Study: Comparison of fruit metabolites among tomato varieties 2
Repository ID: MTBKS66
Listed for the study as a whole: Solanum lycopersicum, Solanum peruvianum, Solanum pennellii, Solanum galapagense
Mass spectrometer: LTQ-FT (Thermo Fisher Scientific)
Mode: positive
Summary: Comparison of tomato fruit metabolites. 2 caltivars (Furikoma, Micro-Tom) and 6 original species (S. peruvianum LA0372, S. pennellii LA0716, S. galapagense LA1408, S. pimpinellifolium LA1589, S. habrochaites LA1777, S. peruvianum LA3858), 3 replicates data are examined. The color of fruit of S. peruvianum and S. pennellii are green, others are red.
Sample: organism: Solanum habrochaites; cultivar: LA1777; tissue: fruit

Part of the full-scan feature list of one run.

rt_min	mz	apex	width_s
21.60	379.039	5.8e4	22
21.60	840.354	5.0e4	6
21.60	499.219	4.0e4	7
21.60	671.257	3.5e4	11
21.60	431.228	2.6e4	25
21.60	810.453	6.6e3	25
21.64	621.184	7.3e4	9
21.67	142.098	6.0e4	8
21.67	266.233	2.7e4	8
21.67	381.036	2.1e4	24
21.67	269.174	1.9e4	14
21.70	378.039	2.8e4	10
21.74	507.143	6.5e4	8
21.74	413.213	1.5e4	14
21.77	448.255	5.1e4	16
21.77	236.184	4.7e4	16
21.77	511.313	4.4e4	8
21.77	251.165	4.1e4	12
21.80	737.415	8.3e4	8
21.80	1030.529	2.7e4	10
21.80	429.222	2.2e4	10
21.80	459.181	1.7e4	8
21.80	143.118	1.2e4	21
21.80	207.159	1.0e4	12
21.80	810.437	9.7e3	32
21.83	459.187	7.3e4	10
21.83	476.214	6.6e4	8
21.83	249.149	5.2e4	13
21.83	267.157	4.6e4	10
21.83	859.438	4.5e4	6
21.83	295.103	4.4e4	8
21.83	755.317	3.8e4	8
21.83	446.233	2.6e4	14
21.87	489.140	5.4e4	8
21.87	266.233	2.4e4	17
21.87	381.036	1.6e4	31
21.87	1039.500	7.7e3	8
21.90	142.098	8.2e4	17
21.90	1032.547	6.4e4	10
21.90	576.391	3.7e4	7
21.90	762.750	3.2e4	7
21.90	309.998	1.1e4	37
21.93	519.151	7.3e4	7
21.93	377.042	5.5e4	22
21.93	516.774	4.4e4	7
21.93	818.418	9.3e3	13
21.96	413.218	6.2e4	9
21.96	1195.584	1.4e4	18
21.99	499.225	4.4e4	11
21.99	411.114	2.3e4	19
21.99	558.250	2.1e4	11
21.99	233.154	1.6e4	11
21.99	671.257	1.2e4	13
22.02	251.165	7.4e4	13
22.02	481.200	2.2e4	7
22.02	678.285	1.7e4	9
22.05	474.360	5.6e4	7
22.05	465.758	4.7e4	7
22.05	378.040	3.1e4	14
22.05	610.215	1.7e4	32
22.05	359.747	1.3e4	23
22.05	1093.631	1.2e4	9
22.05	499.237	9.9e3	11
22.08	239.212	1.6e4	44
22.11	371.207	8.0e4	7
22.11	519.187	3.1e4	9
22.11	266.233	2.9e4	12
22.11	382.030	1.4e4	7
22.14	449.109	8.2e4	7
22.14	609.271	6.0e4	51
22.14	556.234	5.2e4	7
22.14	469.355	1.8e4	78
22.14	1119.731	1.8e4	28
22.17	1197.597	3.4e4	9
22.17	501.234	1.9e4	9
22.17	380.038	6.7e3	14
22.20	142.098	5.2e4	10
22.20	198.186	1.5e4	19
22.23	416.354	6.3e4	9
22.23	436.756	6.0e4	7
22.23	578.425	3.0e4	5
22.23	526.285	2.2e4	9
22.23	457.150	2.1e4	12
22.23	325.114	1.8e4	9
22.23	294.264	1.4e4	23
22.23	1034.440	1.1e4	14
22.23	207.159	8.8e3	7
22.25	678.300	7.8e4	9
22.25	872.508	6.0e4	7
22.25	740.463	4.9e4	7
22.25	499.210	4.9e4	7
22.25	528.773	3.3e4	7
22.25	619.211	3.0e4	7
22.25	380.043	9.8e3	25
22.28	236.184	4.9e4	27
22.28	575.251	6.6e3	14
22.31	381.036	2.0e4	33
22.34	481.229	5.5e4	7
22.37	353.124	6.0e4	6
22.37	377.042	5.6e4	21
22.37	267.159	3.5e4	14
22.37	1118.729	2.5e4	39
22.37	198.185	1.5e4	11
22.40	235.182	3.6e4	28
22.40	577.287	3.3e4	13
22.40	1102.704	3.0e4	37
22.40	615.266	2.7e4	7
22.40	446.239	1.8e4	7
22.40	541.282	1.1e4	7
22.40	391.285	7.2e3	11
22.43	236.184	5.4e4	28
22.43	1357.872	3.2e4	7
22.46	540.613	4.2e4	23
22.46	499.174	2.8e4	7
22.46	380.028	2.0e4	85
22.50	489.140	6.4e4	9
22.50	609.293	2.2e4	18
22.50	308.001	1.5e4	50
22.50	540.939	7.8e3	10
22.52	463.218	3.6e4	7
22.52	378.039	3.0e4	13
22.52	481.221	2.9e4	7
22.55	330.131	4.6e4	9
22.55	534.238	3.4e4	7
22.58	396.202	3.8e4	7
22.58	274.180	3.5e4	7
22.58	395.207	3.3e4	12
22.58	312.124	1.7e4	7
22.58	810.436	1.2e4	19
22.61	431.229	7.1e4	7
22.61	592.298	6.9e4	8
22.61	1018.422	4.5e4	7
22.61	427.166	1.7e4	7
22.61	610.296	1.1e4	18
22.64	410.154	6.0e4	7
22.64	836.311	3.2e4	7
22.64	142.096	1.6e4	12
22.64	198.186	1.5e4	16
22.67	1294.314	4.2e4	5
22.70	1233.066	6.6e4	9
22.70	1089.795	5.4e4	9
22.73	1090.431	7.6e4	10
22.73	1090.711	7.5e4	9
22.73	1452.573	7.2e4	7
22.73	1452.238	6.9e4	7
22.73	1452.906	5.8e4	7
22.73	539.613	3.3e4	12
22.73	359.745	3.3e4	10
22.73	215.848	2.8e4	12
22.73	143.118	1.7e4	21
22.75	1197.056	4.2e4	7
22.75	1495.776	2.2e4	16
22.81	535.111	6.1e4	7
22.81	429.213	3.5e4	7
22.84	577.288	3.8e4	9
22.84	415.234	3.1e4	10
22.87	379.039	6.1e4	23
22.87	818.415	1.5e4	30
22.90	1103.704	4.3e4	5
22.90	847.304	1.8e4	9
22.90	198.185	1.6e4	50
22.90	431.229	1.5e4	14
22.90	408.129	9.7e3	11
22.93	1103.955	5.0e4	7
22.93	457.208	4.6e4	9
22.93	1064.530	1.8e4	11
22.96	737.326	7.0e4	9
22.96	377.042	6.0e4	42
22.96	415.155	1.6e4	9
22.96	532.768	1.4e4	9
22.99	294.264	1.0e4	44
23.02	565.120	7.4e4	9
23.02	557.260	4.7e4	13
23.02	499.218	3.7e4	7
23.02	398.213	3.3e4	9
23.02	501.234	3.0e4	14
23.02	541.282	1.8e4	64
23.02	810.937	1.2e4	19
23.02	391.285	1.1e4	39
23.05	519.150	7.5e4	9
23.05	540.937	6.6e3	14
23.08	408.129	2.0e4	11
23.11	570.341	2.6e4	9
23.14	142.098	7.2e4	12
23.14	491.155	5.4e4	7
23.14	1160.495	4.9e4	7
23.14	1160.744	4.7e4	7
23.14	928.630	3.9e4	7
23.14	928.830	3.2e4	7
23.14	929.029	2.8e4	7
23.14	611.288	2.5e4	69
23.14	143.118	1.2e4	18
23.17	379.039	5.9e4	28
23.19	408.129	3.3e4	9
23.19	523.181	2.4e4	9
23.19	612.209	8.3e3	10
23.22	501.234	7.4e4	9
23.22	249.206	3.0e4	44
23.22	382.030	1.2e4	51
23.22	540.939	8.3e3	10
23.25	233.153	5.4e4	7
23.25	266.233	3.3e4	14
23.28	430.239	3.8e4	9
23.28	1017.023	2.6e4	9
23.28	207.159	1.2e4	26
23.31	142.098	7.9e4	45
23.31	413.213	4.9e4	9
23.31	274.180	4.6e4	8
23.31	575.261	1.9e4	15
23.31	287.626	1.6e4	12
23.34	823.326	3.1e4	8
23.34	381.036	2.1e4	44
23.34	143.118	1.5e4	27
23.38	274.181	8.1e4	6
23.38	643.262	7.7e4	10
23.38	463.197	5.1e4	10
23.38	1159.487	4.6e4	8
23.38	1321.542	4.1e4	8
23.38	661.259	4.1e4	12
23.38	481.201	3.6e4	8
23.38	678.284	2.5e4	10
23.38	699.228	2.1e4	10
23.38	683.255	1.6e4	10
23.38	1269.552	1.4e4	12
23.41	499.225	7.2e4	12
23.41	787.213	3.6e4	8
23.41	350.113	2.9e4	8
23.41	612.209	1.0e4	23
23.45	521.158	4.0e4	10
23.45	1089.730	2.7e4	12
23.45	195.088	1.2e4	54
23.48	378.039	3.2e4	41
23.51	457.208	2.4e4	10
23.54	757.199	6.9e4	8
23.54	861.320	3.0e4	8
23.54	493.301	1.7e4	9
23.58	810.883	1.2e4	24
23.61	583.296	5.6e4	7
23.61	395.207	1.1e4	11
23.61	207.159	8.3e3	7
23.61	810.448	7.1e3	17
23.64	663.286	3.0e4	11
23.64	381.036	1.6e4	7
23.64	540.604	1.1e4	52
23.67	595.276	7.0e4	9
23.67	577.255	2.3e4	13
23.67	559.254	2.0e4	9
23.67	224.186	1.4e4	32
23.67	609.254	1.2e4	7
23.67	811.401	1.1e4	17
23.67	609.241	8.5e3	9
23.70	595.265	1.5e4	7
23.70	467.228	1.2e4	9
23.70	143.118	1.2e4	22
23.73	501.226	3.2e4	14
23.73	680.313	2.6e4	11
23.73	381.035	2.0e4	7
23.73	483.222	1.4e4	11
23.73	207.159	1.0e4	7
23.76	431.228	6.5e4	7
23.76	377.042	6.1e4	36
23.76	266.233	3.6e4	9
23.79	575.249	1.7e4	7
23.79	294.264	9.9e3	16
23.79	236.181	6.9e3	22
23.82	198.185	1.8e4	29
23.85	343.103	5.9e4	8
23.85	519.150	4.0e4	7
23.88	411.197	7.6e4	10
23.88	573.245	3.6e4	8
23.88	433.184	2.1e4	13
23.88	470.358	1.2e4	10
23.91	290.173	7.0e4	11
23.91	1019.476	6.4e4	10
23.91	428.223	4.7e4	10
23.91	411.206	3.5e4	10
23.91	249.149	3.3e4	10
23.91	1015.514	3.1e4	10
23.91	449.158	2.0e4	8
23.91	677.282	1.5e4	10
23.91	267.159	1.3e4	8
23.91	207.159	1.2e4	11
23.95	380.028	2.1e4	123
23.95	591.244	1.3e4	8
23.95	379.043	8.6e3	20
23.98	661.271	5.5e4	7
23.98	643.260	4.2e4	11
23.98	309.998	1.5e4	96
23.98	499.217	1.3e4	11
24.01	469.354	2.5e4	83
24.01	611.287	2.2e4	33
24.04	142.098	7.5e4	39
24.04	379.039	5.9e4	38
24.04	249.206	3.0e4	35
24.04	269.175	1.8e4	7
24.07	541.281	2.8e4	13
24.07	525.197	1.3e4	12
24.07	818.412	1.3e4	25
24.10	447.127	7.7e4	7
24.13	266.233	3.7e4	38
24.13	1120.729	9.7e3	47
24.13	207.159	9.6e3	28
24.19	411.113	2.2e4	7
24.19	519.223	1.7e4	7
24.19	143.118	1.4e4	16
24.22	330.134	7.8e4	7
24.22	738.355	3.5e4	7
24.22	378.040	3.1e4	10
24.22	721.329	2.6e4	7
24.22	487.160	2.3e4	7
24.24	325.113	1.6e4	9
24.24	540.603	8.2e3	7
24.27	379.038	6.1e4	34
24.27	559.254	2.1e4	10
24.27	382.029	1.5e4	81
24.30	429.176	4.7e4	7
24.30	430.244	3.2e4	9
24.30	541.282	2.0e4	23
24.30	198.185	1.5e4	10
24.30	395.206	1.2e4	11
24.33	199.029	8.5e3	30
24.33	1125.685	6.6e3	14
24.36	411.202	3.7e4	7
24.39	236.184	5.3e4	12
24.39	443.155	3.1e4	7
24.39	198.185	1.2e4	9
24.39	540.604	1.2e4	11
24.42	493.301	3.0e4	9
24.42	294.264	1.1e4	53
24.45	610.212	1.1e4	55
24.48	142.098	5.6e4	7
24.48	449.139	4.6e4	11
24.48	466.171	3.1e4	11
24.48	1057.419	2.0e4	11
24.51	527.213	6.4e4	7
24.51	577.265	5.2e4	9
24.51	449.150	1.6e4	9
24.51	577.255	1.0e4	7
24.51	527.204	9.2e3	7
24.54	495.317	2.3e4	9
24.54	593.259	9.8e3	14
24.54	324.207	9.1e3	77
24.57	266.233	3.4e4	40
24.57	198.185	1.8e4	48
24.57	1101.660	7.6e3	21
24.57	811.884	7.0e3	16
24.60	430.244	2.8e4	9
24.60	540.939	1.1e4	14
24.60	1017.020	1.0e4	7
24.63	395.131	1.7e4	14
24.66	1016.985	2.2e4	11
24.66	239.212	1.4e4	12
24.66	143.118	1.1e4	44
24.66	236.114	7.6e3	28
24.69	825.282	7.3e4	5
24.69	1021.417	3.8e4	9
24.69	377.123	2.7e4	7
24.69	430.166	2.1e4	7
24.69	612.208	8.5e3	14
24.72	142.098	7.7e4	30
24.72	738.355	3.3e4	9
24.72	487.159	2.8e4	7
24.72	1103.703	1.4e4	32
24.72	325.113	1.1e4	12
24.75	1495.775	1.1e4	18
24.75	1102.665	8.3e3	12
24.75	1119.691	7.4e3	28
24.78	236.184	5.0e4	12
24.78	249.206	3.0e4	44
24.78	207.159	1.0e4	29
24.78	1140.656	9.7e3	59
24.78	810.876	8.0e3	23
24.81	251.164	4.7e4	9
24.81	274.180	2.2e4	9
24.81	377.046	7.9e3	13
24.84	430.244	7.6e4	7
24.84	577.265	6.5e4	9
24.84	395.206	3.5e4	9
24.84	413.213	3.1e4	9
24.84	233.154	2.3e4	7
24.84	657.244	1.6e4	14
24.87	470.357	9.4e3	27
24.90	142.098	6.0e4	7
24.90	509.252	3.1e4	11
24.90	526.286	1.8e4	13
24.90	545.944	1.0e4	28
24.93	481.207	7.9e4	9
24.93	224.185	4.7e4	9
24.93	499.210	3.9e4	9
24.93	516.244	3.1e4	9
24.93	394.323	1.0e4	13
24.93	1120.728	7.4e3	22
24.96	207.159	4.5e4	10
24.96	469.354	1.6e4	11
24.96	199.029	9.7e3	37
24.96	377.036	8.6e3	13
25.01	517.228	3.7e4	6
25.01	381.036	2.2e4	84
25.01	239.212	1.4e4	12
25.04	441.175	2.1e4	6
